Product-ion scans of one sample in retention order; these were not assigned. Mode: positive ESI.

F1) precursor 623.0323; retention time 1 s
mz,intensity
289.9438,74
331.9515,124
351.9612,73
393.9696,230
413.9765,122
415.9700,131
455.9864,210
457.9812,70
475.9933,241
477.9901,405
540.0028,947
541.0044,106
558.0177,333
623.0323,999

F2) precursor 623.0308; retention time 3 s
mz,intensity
289.9398,78
331.9529,106
351.9578,73
393.9673,205
413.9794,153
415.9705,139
455.9892,190
457.9849,73
475.9946,223
477.9863,383
540.0051,999
541.0142,130
558.0154,318
623.0303,973

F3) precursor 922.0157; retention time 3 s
mz,intensity
563.7800,30
681.7465,48
789.9124,40
790.0082,34
922.0170,999

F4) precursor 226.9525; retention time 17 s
mz,intensity
98.9839,131
104.1100,98
112.0573,165
114.0667,145
125.0008,418
125.0735,68
136.0471,52
142.0880,123
142.9060,59
154.0825,68
157.1020,61
166.0221,53
184.0764,999
209.1263,287

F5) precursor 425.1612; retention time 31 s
mz,intensity
100.0396,41
114.0651,40
120.0865,42
185.0284,39
200.9712,62
203.0514,428
205.0686,262
206.0652,47
210.1564,43
245.0972,999
246.1037,185
263.0750,38
263.1074,43
301.1415,39

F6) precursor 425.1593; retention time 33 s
mz,intensity
102.9002,61
135.0504,71
136.0618,74
137.0614,72
148.0677,78
166.0811,90
197.0057,89
203.0542,306
204.0548,64
205.0743,152
218.0054,75
245.1005,999
246.0776,78
246.1032,131

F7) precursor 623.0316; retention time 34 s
mz,intensity
269.9341,68
289.9420,97
331.9521,145
351.9601,81
393.9707,186
413.9789,206
415.9689,188
455.9872,210
475.9987,195
477.9916,460
540.0062,999
541.0063,128
558.0135,344
623.0315,909

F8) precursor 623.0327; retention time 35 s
mz,intensity
289.9412,68
331.9517,125
351.9552,124
393.9669,210
413.9742,156
415.9751,163
455.9865,230
475.9929,191
477.9199,63
477.9896,408
540.0051,999
541.0109,183
558.0182,365
623.0317,907

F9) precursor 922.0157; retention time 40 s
mz,intensity
134.9724,70
244.0842,53
255.9875,52
304.1014,59
581.7700,57
889.1536,54
922.0175,999

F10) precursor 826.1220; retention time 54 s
mz,intensity
146.0566,72
159.0865,100
188.0406,77
188.0718,498
189.0797,61
204.0555,71
205.0513,51
205.1019,153
221.0606,66
621.8074,50
621.9802,306
622.0322,999
623.0389,154
644.0231,72

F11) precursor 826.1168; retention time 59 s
mz,intensity
146.0571,36
188.0706,613
189.0733,143
200.1436,33
203.0501,64
205.0963,218
249.0559,39
306.1198,34
346.1507,61
621.8377,36
621.9420,154
622.0329,999
623.0365,244
643.9965,80

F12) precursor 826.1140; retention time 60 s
mz,intensity
146.0622,72
159.0964,49
188.0215,42
188.0695,616
189.0737,118
205.0940,203
206.1069,32
540.0002,39
621.8150,32
621.8924,54
622.0312,999
623.0309,166
644.0292,39
645.0125,45

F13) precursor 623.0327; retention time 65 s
mz,intensity
289.9437,68
331.9537,114
351.9600,103
393.9691,182
413.9752,135
415.9705,139
455.9886,235
457.9827,56
475.9936,235
477.9872,353
540.0064,999
541.0139,107
558.0185,342
623.0322,888

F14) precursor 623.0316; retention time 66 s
mz,intensity
289.9437,69
331.9555,128
351.9626,65
393.9676,222
413.9736,150
415.9743,139
455.9864,193
457.9849,63
475.9911,218
477.9907,371
540.0068,999
541.0067,119
558.0154,306
623.0319,788

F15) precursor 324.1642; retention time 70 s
mz,intensity
123.0388,224
126.0534,159
138.0591,114
139.0372,166
150.0555,193
168.0545,160
168.0637,182
186.0727,999
204.0849,592
222.0997,273
228.0851,165
246.0638,118
246.1009,286
264.1137,120

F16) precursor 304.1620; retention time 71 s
mz,intensity
129.0344,55
137.0379,79
159.0620,59
167.0138,72
196.1106,55
217.1073,56
243.0969,62
244.1009,97
258.1551,146
259.1623,67
271.1285,999
272.1282,140
286.1531,506
287.1514,62

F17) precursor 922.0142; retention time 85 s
mz,intensity
176.9551,31
388.1110,34
400.1718,32
453.9092,39
580.6555,44
789.9841,66
857.9476,35
922.0223,999

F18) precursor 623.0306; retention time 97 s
mz,intensity
289.9440,115
331.9539,162
351.9597,89
393.9698,300
413.9757,137
415.9725,133
455.9880,225
457.9800,83
475.9932,248
477.9896,440
540.0059,999
541.0056,128
558.0172,324
623.0319,901

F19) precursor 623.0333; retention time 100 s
mz,intensity
291.9375,60
331.9510,131
351.9593,77
393.9700,254
413.9758,177
415.9724,165
455.9869,202
457.9821,85
475.9933,264
477.9896,441
540.0066,999
541.0087,114
558.0196,343
623.0314,871

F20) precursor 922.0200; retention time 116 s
mz,intensity
177.0473,29
309.0871,47
643.9999,32
677.9792,33
790.0007,44
922.0150,999

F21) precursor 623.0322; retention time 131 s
mz,intensity
331.9521,149
351.9576,103
353.9541,76
393.9697,252
413.9767,138
415.9740,180
455.9872,218
457.9847,77
475.9916,259
477.9879,433
540.0078,999
541.0030,137
558.0173,353
623.0323,868

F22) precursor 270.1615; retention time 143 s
mz,intensity
100.0790,59
129.0827,61
137.0889,59
153.9924,60
163.0022,58
175.1248,82
196.0964,80
197.1039,55
211.1126,70
214.1271,52
225.0743,58
226.1033,79
270.1592,999

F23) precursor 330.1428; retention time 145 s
mz,intensity
116.0735,68
185.1695,82
216.1204,54
228.0925,85
239.1151,106
243.1129,172
244.1146,80
256.0728,63
267.0966,104
267.1244,64
271.1092,999
272.1099,141
283.1148,69
313.1104,233

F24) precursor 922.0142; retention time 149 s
mz,intensity
137.0520,42
299.0252,38
301.0387,66
301.0735,386
331.1307,43
789.9944,66
922.0183,999

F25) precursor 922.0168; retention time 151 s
mz,intensity
301.0740,531
302.0728,88
303.0735,59
668.2458,35
820.0994,34
922.0153,999

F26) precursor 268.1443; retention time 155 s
mz,intensity
103.0585,83
108.0753,44
121.0661,45
151.0459,38
177.0205,47
178.0746,42
195.0337,38
212.0807,39
226.0994,71
227.0960,81
240.1248,86
252.1190,58
253.1255,111
268.1405,999

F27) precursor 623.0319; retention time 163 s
mz,intensity
287.9506,69
289.9445,75
331.9554,130
351.9625,108
393.9660,245
413.9742,119
415.9718,157
455.9864,212
475.9952,267
477.9898,445
540.0054,999
541.0057,128
558.0166,343
623.0325,867

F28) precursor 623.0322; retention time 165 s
mz,intensity
289.9430,67
331.9558,114
351.9607,116
393.9703,236
413.9771,158
415.9690,140
455.9890,220
457.9795,64
475.9936,265
477.9893,432
540.0049,999
541.0076,131
558.0186,355
623.0329,901

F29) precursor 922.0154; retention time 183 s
mz,intensity
116.0705,35
169.0410,43
234.0684,36
258.9889,39
293.1268,65
312.0610,41
339.1610,42
362.1420,33
395.0401,34
522.1567,37
760.9922,44
922.0124,999

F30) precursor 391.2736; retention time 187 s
mz,intensity
112.0824,41
129.0979,42
149.0232,999
150.0277,55
166.0868,65
177.1032,56
180.1000,69
189.1468,41
195.1150,132
249.1574,76
285.0772,39
303.1390,44
374.2387,181
391.2729,76

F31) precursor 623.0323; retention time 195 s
mz,intensity
289.9430,91
331.9524,80
351.9564,104
393.9683,196
413.9760,136
415.9733,150
455.9863,177
457.9821,77
475.9937,219
477.9891,396
540.0052,999
541.0110,101
558.0169,336
623.0325,884

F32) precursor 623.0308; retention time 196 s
mz,intensity
269.9329,74
289.9428,69
331.9526,137
351.9614,82
393.9709,229
413.9755,154
415.9757,155
455.9839,245
475.9931,255
477.9894,454
540.0062,999
541.0100,130
558.0183,374
623.0322,900

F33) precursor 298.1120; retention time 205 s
mz,intensity
166.0669,308
179.0434,251
180.0389,98
206.0295,89
206.1000,241
207.0354,106
220.0373,115
227.1217,90
234.0941,509
255.1101,117
262.0893,999
263.0974,224
280.0960,370
281.1056,106

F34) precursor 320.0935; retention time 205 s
mz,intensity
212.0911,148
214.0871,176
226.0712,123
227.1180,339
228.0988,252
240.0909,135
241.0984,523
255.1139,999
256.0967,744
257.1057,168
257.1298,164
258.1118,151
285.1228,168
302.1033,188

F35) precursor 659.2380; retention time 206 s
mz,intensity
129.1031,53
136.0777,63
183.1518,57
201.1250,57
213.1472,63
255.1134,114
279.1110,128
297.1167,105
302.0790,63
323.0949,893
324.0938,140
341.1097,999
342.1190,206
343.1249,71

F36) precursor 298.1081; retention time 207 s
mz,intensity
192.0454,323
199.1233,269
210.0899,173
212.0979,204
213.1037,129
220.0438,781
227.0775,356
227.1142,579
239.0692,157
240.0895,338
241.1019,130
255.1148,999
262.0817,160
278.0887,200

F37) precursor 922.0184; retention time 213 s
mz,intensity
144.0708,38
163.0535,40
187.0744,38
200.1639,47
209.0577,40
221.1107,43
244.0977,43
489.7602,40
508.1588,38
530.6929,38
671.0765,42
685.4199,44
789.9886,61
922.0126,999

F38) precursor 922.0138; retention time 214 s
mz,intensity
158.0773,62
199.1356,44
267.1306,47
287.1009,41
301.1389,61
388.1761,50
394.2390,50
407.1949,44
424.1994,41
427.1291,44
622.0650,54
792.7655,44
919.9263,43
922.0182,999

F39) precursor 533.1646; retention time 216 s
mz,intensity
131.0414,54
183.0308,72
193.0500,56
207.0653,41
217.0475,91
235.0560,126
269.0760,153
270.0826,54
281.0862,66
283.0980,39
321.1106,93
339.1212,131
357.1317,999
358.1353,215

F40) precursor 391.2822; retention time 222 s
mz,intensity
120.0826,108
136.0713,98
149.0233,999
150.0275,119
200.0751,86
227.0826,87
229.1073,135
241.0966,89
242.1073,125
256.0876,244
271.0958,85
284.0985,153
287.0997,114
301.1089,83

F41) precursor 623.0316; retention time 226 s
mz,intensity
289.9449,74
331.9555,171
351.9593,119
393.9722,262
413.9744,125
415.9720,132
455.9838,198
457.9877,73
475.9927,248
477.9890,383
540.0058,999
541.0071,127
558.0158,358
623.0314,942

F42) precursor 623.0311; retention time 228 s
mz,intensity
289.9427,82
331.9542,131
351.9577,100
393.9705,239
413.9759,121
415.9680,138
455.9866,201
457.9840,61
475.9921,241
477.9890,384
540.0059,901
541.0054,123
558.0182,331
623.0328,999

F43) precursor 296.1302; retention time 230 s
mz,intensity
113.0315,40
153.0584,45
180.0872,51
181.0918,45
208.0409,86
209.0524,345
210.0542,82
222.0596,149
222.1321,37
250.1264,123
278.1187,999
279.1202,212
280.1209,53
296.1300,29

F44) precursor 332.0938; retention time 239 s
mz,intensity
107.0496,912
108.0521,72
112.0191,57
152.0573,49
180.0476,397
181.0536,44
208.0426,999
209.0450,157
210.0428,50
218.0632,95
286.0874,101
314.0820,371
315.0864,64
332.0964,118

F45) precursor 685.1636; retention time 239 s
mz,intensity
129.1024,71
165.0991,35
200.1079,51
209.0941,36
255.0540,39
273.0845,36
353.9865,62
354.0750,999
355.0769,327
356.0694,82
356.0881,95
461.7170,42
477.9924,39
622.0208,400

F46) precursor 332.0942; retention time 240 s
mz,intensity
107.0495,818
108.0523,180
152.0516,125
180.0480,442
208.0420,999
209.0442,64
210.0386,75
218.0636,127
286.0831,95
296.0704,57
314.0827,310
315.0838,62
316.0811,71
332.0923,163

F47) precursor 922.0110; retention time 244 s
mz,intensity
167.0047,50
180.1152,51
182.0307,52
184.0758,61
245.1465,62
270.1748,62
437.1913,60
454.2629,51
473.2155,51
545.9707,60
620.1603,49
677.9780,53
922.0124,999

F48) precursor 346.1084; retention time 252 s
mz,intensity
122.0371,54
137.0597,999
138.0626,95
164.0513,19
169.0805,24
182.0619,75
208.0407,19
209.0495,209
210.0594,356
211.0578,36
292.2953,19
300.1087,16
328.0951,24
346.1082,382

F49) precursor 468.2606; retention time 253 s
mz,intensity
109.0981,60
144.0984,100
153.1279,79
157.0487,69
191.1736,60
209.1845,195
311.2224,485
312.2261,102
370.2904,999
371.3026,338
372.2907,67
372.3166,65
388.3083,256
389.2873,88

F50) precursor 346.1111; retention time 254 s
mz,intensity
97.0333,44
130.0644,73
137.0588,999
139.0655,63
154.0643,90
197.1308,59
209.0484,334
210.0598,503
219.1747,45
285.0801,49
292.2679,47
326.9909,47
327.0728,144
328.1059,70

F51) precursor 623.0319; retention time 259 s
mz,intensity
289.9425,60
331.9545,111
351.9606,107
393.9700,224
413.9767,150
415.9711,131
455.9888,199
457.9817,68
475.9933,211
477.9877,413
540.0055,963
541.0085,131
558.0167,339
623.0324,999

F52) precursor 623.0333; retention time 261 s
mz,intensity
289.9417,59
331.9539,118
351.9594,79
393.9692,189
413.9747,155
415.9719,144
455.9884,178
457.9824,65
475.9931,208
477.9896,416
540.0056,957
541.0071,111
558.0165,317
623.0312,999

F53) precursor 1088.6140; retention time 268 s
mz,intensity
399.3208,151
417.3354,332
439.3163,686
440.3181,223
457.3279,781
458.3295,255
475.3389,999
476.3430,183
497.2855,352
498.2974,249
537.2869,492
538.2887,185
555.2928,741
556.2953,222

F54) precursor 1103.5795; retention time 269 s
mz,intensity
439.3144,458
457.3318,595
475.3435,835
497.2823,687
498.2845,363
533.3141,284
537.2798,479
555.2957,999
556.2833,299
571.2581,359
577.2814,297
987.5900,406
1005.5963,290
1006.6151,328

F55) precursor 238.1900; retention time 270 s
mz,intensity
97.0708,26
111.0417,26
111.0805,36
113.0651,30
124.0486,216
126.0686,240
127.0625,33
139.0742,497
140.0813,74
153.0871,41
168.1764,162
210.1954,138
211.2068,65
238.1913,999

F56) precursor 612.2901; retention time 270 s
mz,intensity
491.3109,70
535.2533,80
553.1908,78
553.2480,270
554.2505,95
571.2606,999
572.2578,292
573.2684,125
589.2741,780
590.2792,166
591.2300,77
591.2686,102
607.2819,661
608.2785,268

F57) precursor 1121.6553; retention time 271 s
mz,intensity
399.3219,118
417.3349,227
439.3183,229
457.3252,242
458.3259,133
475.3330,377
476.3381,97
497.2891,235
498.2999,150
537.2917,258
555.2986,999
556.2995,334
577.2805,408
1007.6492,140

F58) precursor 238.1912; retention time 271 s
mz,intensity
124.0529,145
125.0618,58
126.0668,313
127.0723,72
139.0739,372
140.0851,100
149.0343,60
163.0104,61
168.1745,119
174.9653,60
178.1623,63
183.1541,58
210.1940,185
238.1914,999

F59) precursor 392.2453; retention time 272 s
mz,intensity
95.0895,53
105.0630,48
121.0266,48
121.0972,50
135.0066,45
147.1196,104
149.0253,999
150.0263,120
153.0684,81
217.1899,125
235.2073,100
238.8660,44
247.9362,47
285.1830,52

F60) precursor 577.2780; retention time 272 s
mz,intensity
109.0980,23
135.0987,29
142.9390,346
144.9444,25
165.0507,22
223.1091,24
225.1270,21
439.3245,22
443.2961,21
461.3047,23
476.2605,22
478.1261,21
575.2773,24
577.2764,999

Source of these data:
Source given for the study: animalia
Acquired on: maXis
Preparation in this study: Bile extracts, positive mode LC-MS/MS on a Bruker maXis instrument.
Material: bile
Method: positive mode LC-MS/MS, maXis
Dataset: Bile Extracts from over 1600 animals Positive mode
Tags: Bile Acids, Animals, Bile Salts
MassIVE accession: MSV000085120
